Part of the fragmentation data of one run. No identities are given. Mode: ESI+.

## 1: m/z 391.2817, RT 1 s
71.0508   74; 113.0649   255; 148.8947   819; 166.9300   181
259.9597   24; 261.0325   245; 279.0677   999

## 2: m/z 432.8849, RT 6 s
208.8777   69; 210.8402   99; 318.8575   110; 320.8678   999
322.1013   21; 322.8619   733

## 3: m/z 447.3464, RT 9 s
85.0747   131; 99.0563   71; 140.9998   734; 148.9995   63
289.1058   999; 307.1057   428; 361.9290   65; 362.9618   54
383.8766   35; 401.9985   46; 403.7814   48; 429.1473   98
430.0054   74; 431.1284   213

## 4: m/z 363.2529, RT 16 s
99.0922   278; 148.9794   154; 247.0461   999; 265.0926   191
303.0196   31; 318.2618   23; 345.0112   207; 346.1329   54

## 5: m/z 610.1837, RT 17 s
149.0446   172; 167.0546   27; 221.0839   271; 225.0422   35
239.0947   113; 266.9985   27; 281.0506   169; 285.0092   299
299.0610   180; 344.9756   41; 355.0695   999; 400.9836   88
415.0362   101; 418.9943   62

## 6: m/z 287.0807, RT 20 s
177.0239   999; 178.0156   24; 205.2295   29; 213.1083   26
222.9818   23; 225.1229   26; 227.1778   24; 269.1569   116

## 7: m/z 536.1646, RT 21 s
149.0446   606; 167.0552   137; 221.0839   134; 223.0632   125
225.0426   47; 239.0944   49; 281.0507   805; 299.0612   999
326.9664   66; 341.0183   94; 344.9762   238; 359.0279   179
415.0361   417; 503.1028   36

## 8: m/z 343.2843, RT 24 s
101.0285   100; 119.0212   366; 227.1833   52; 231.0844   999
240.2787   112; 242.9568   351; 269.3338   89; 282.9770   141
287.0214   80; 299.0922   52; 299.9054   61; 300.9855   53
325.1565   455; 326.1490   133

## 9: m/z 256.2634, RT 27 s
107.0941   112; 121.0759   59; 138.1302   56; 140.1784   51
181.9572   57; 193.1774   53; 195.9401   128; 197.1212   151
210.0829   102; 212.1384   73; 214.9482   69; 220.1395   132
238.1097   999; 239.1261   567

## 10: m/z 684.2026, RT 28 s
149.0447   525; 167.0552   135; 221.0844   481; 223.0615   71
225.0421   409; 239.0941   184; 281.0500   118; 285.0096   346
299.0616   208; 324.9860   96; 341.0172   674; 355.0685   339
359.0280   999; 400.9852   106

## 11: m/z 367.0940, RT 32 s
102.8668   384; 128.9538   999; 151.1064   426; 164.9202   474
263.1910   381; 273.6974   490; 330.8713   419; 353.9840   418

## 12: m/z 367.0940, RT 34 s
117.1509   33; 175.1512   53; 233.2599   27; 291.1794   28
307.0317   36; 308.9715   999; 323.0677   34; 324.1583   29
325.0686   23; 339.2805   21; 340.0740   366; 349.1418   144
367.0933   59

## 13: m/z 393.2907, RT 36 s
114.1428   204; 149.0391   477; 149.9711   870; 151.0309   329
166.9544   151; 167.9754   198; 262.1306   358; 263.1381   228
280.1190   999; 281.1265   919; 333.1663   150; 349.0218   273
375.1404   796; 376.2195   189

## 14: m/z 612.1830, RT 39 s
220.9861   34; 281.0918   47; 282.9643   44; 355.0026   423
356.0081   365; 357.0076   999; 372.0867   32; 373.1628   61
552.1071   34; 556.1439   41; 568.0739   45; 579.0449   67
593.9366   49; 594.9874   118

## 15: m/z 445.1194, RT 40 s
341.1545   47; 342.8914   37; 360.0518   29; 383.2535   32
384.9693   55; 387.0603   40; 400.9927   47; 427.0072   186
428.2111   110; 429.1221   999; 436.8584   29

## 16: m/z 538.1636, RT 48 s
281.0435   86; 282.0990   32; 283.0102   96; 452.9271   21
477.9572   21; 478.7466   26; 493.7724   30; 494.7438   21
505.0822   372; 519.9750   100; 521.1118   999; 522.0098   38

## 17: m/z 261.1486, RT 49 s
137.0184   62; 144.9709   109; 161.8870   70; 191.1248   62
199.1062   101; 201.1227   187; 205.1841   168; 217.0514   270
217.9302   82; 219.0790   104; 219.8692   100; 225.1819   82
243.2426   999; 244.1549   270

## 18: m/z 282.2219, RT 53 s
142.1484   65; 167.1174   89; 210.1773   47; 212.1207   171
223.0312   216; 226.2435   109; 236.1693   82; 238.9321   69
240.1070   52; 240.9821   54; 247.2081   361; 251.9430   50
264.1950   388; 265.3201   999

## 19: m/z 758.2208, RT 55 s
221.1366   125; 281.0215   919; 298.9926   96; 340.9812   171
355.1294   120; 429.1710   686; 467.7877   73; 503.1922   999
672.8771   118; 713.8514   154; 714.8757   100; 739.8730   147
740.6487   109; 741.3364   137

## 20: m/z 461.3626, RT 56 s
141.0626   435; 155.1385   261; 289.1956   427; 302.9818   484
321.3193   249; 326.9861   198; 380.3683   178; 400.4579   386
401.0709   370; 402.0662   205; 403.9439   154; 416.8372   426
442.8811   999; 443.8863   539

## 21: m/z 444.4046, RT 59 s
328.7833   129; 339.0056   147; 345.9675   144; 346.8618   183
358.9541   205; 359.8722   220; 380.9707   141; 385.1941   227
386.9212   115; 395.8983   185; 399.7395   423; 400.8163   275
425.8904   216; 427.0883   999

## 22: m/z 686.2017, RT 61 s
343.0472   105; 355.0771   123; 356.0529   80; 356.9539   156
429.0383   456; 430.0547   322; 431.0280   999; 601.3240   65
622.7385   64; 641.7700   106; 642.7097   93; 653.2516   76
667.7738   91; 668.7076   212

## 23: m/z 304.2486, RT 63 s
164.9188   144; 184.0580   61; 215.0500   132; 219.0362   183
233.0965   83; 240.9386   116; 245.0522   93; 248.2739   111
261.0155   95; 267.8539   60; 276.2576   90; 285.9701   212
287.1353   999; 287.8351   56

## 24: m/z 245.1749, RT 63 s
106.1376   35; 111.0437   43; 113.8807   37; 128.9535   999
186.9112   71; 236.9145   40

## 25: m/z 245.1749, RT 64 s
121.0958   104; 133.1103   575; 147.0208   111; 169.0735   175
170.0494   168; 171.1445   399; 175.2270   279; 187.0517   142
201.0896   194; 201.9767   187; 214.1800   165; 215.2031   405
226.9558   999; 228.2907   280

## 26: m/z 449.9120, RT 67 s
142.1082   98; 365.0134   330; 371.2879   93; 387.1924   84
390.0423   185; 390.9067   155; 406.0115   532; 407.0637   187
415.2627   222; 428.2381   89; 431.2140   281; 432.0401   619
433.0811   999; 440.3960   195

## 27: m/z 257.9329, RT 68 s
75.0434   67; 121.1321   64; 126.1654   84; 161.2058   83
183.2169   189; 197.0696   118; 199.0622   180; 212.1334   132
215.0536   143; 217.0254   92; 230.2045   122; 239.2040   361
240.2720   999; 241.1553   860

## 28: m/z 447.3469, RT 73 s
83.0828   27; 141.0735   743; 148.9961   49; 166.9796   40
289.1319   999; 290.0625   33; 307.1353   386; 361.9474   52
362.8604   30; 386.9825   29; 403.0349   69; 429.0285   158
430.3548   47; 431.0695   200

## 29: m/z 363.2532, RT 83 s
99.0855   272; 149.0632   148; 247.0213   999; 265.1385   164
300.8857   26; 318.9021   28; 320.9848   26; 345.0157   162
345.9903   73

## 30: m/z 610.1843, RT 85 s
149.0446   166; 167.0548   39; 221.0839   268; 225.0426   27
239.0946   119; 266.9986   31; 281.0504   147; 285.0092   284
299.0609   177; 344.9759   53; 355.0696   999; 400.9845   99
415.0370   90; 418.9950   60

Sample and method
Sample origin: Homo sapiens
Acquired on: LTQ Orbitrap Velos
Preparation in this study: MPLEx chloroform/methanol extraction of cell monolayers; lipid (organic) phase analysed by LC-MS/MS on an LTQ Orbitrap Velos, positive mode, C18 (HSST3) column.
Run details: extract: MPLEx chloroform/methanol, organic phase (lipids); time: 7 h; strain: Calu-3; treatment: mock infection; material: cultured lung cells, lipid extract; method: lipidomics LC-MS/MS, positive mode, C18 column, LTQ Orbitrap Velos
Data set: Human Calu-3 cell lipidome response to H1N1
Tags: omics, lipidomics, H7N9
MassIVE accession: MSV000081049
